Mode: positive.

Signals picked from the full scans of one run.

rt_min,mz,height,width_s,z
15.03,246.879,1.2e1,4,-
15.03,401.279,1.1e1,5,-
15.04,245.880,4.8e1,7,-
15.04,580.580,3.0e1,5,-
15.04,636.641,2.2e1,5,-
15.04,282.278,1.4e1,3,-
15.04,186.979,5.1e1,5,-
15.04,524.507,3.4e1,6,-
15.04,453.785,2.9e1,3,-
15.04,648.636,2.3e1,3,-
15.04,498.507,1.9e1,9,-
15.04,440.382,1.0e1,4,-
15.05,138.981,3.1e1,6,-
15.05,630.588,2.1e1,5,-
15.05,482.471,1.9e1,11,-
15.05,454.427,1.3e1,6,-
15.06,594.581,3.6e1,8,-
15.06,480.448,2.3e1,7,-
15.06,684.140,1.2e1,7,-
15.06,513.512,9.1e0,5,-
15.07,103.956,1.9e1,3,-
15.07,101.966,1.3e1,3,-
15.07,593.579,1.3e1,3,-
15.07,509.289,1.2e1,4,-
15.08,142.992,4.8e1,41,-
15.08,453.776,3.2e1,4,-
15.08,564.538,2.6e1,12,-
15.08,241.882,2.1e1,5,-
15.08,662.656,1.7e1,5,-
15.08,111.279,1.3e1,16,-
15.08,507.459,1.0e1,7,-
15.09,117.962,3.2e1,19,-
15.09,508.487,2.8e1,4,-
15.09,110.019,2.8e1,24,-
15.09,146.985,2.4e1,6,-
15.09,646.622,2.1e1,4,-
15.09,563.526,1.6e1,3,-
15.09,538.194,1.2e1,8,-
15.09,590.555,2.4e1,4,-
15.09,605.568,1.7e1,6,-
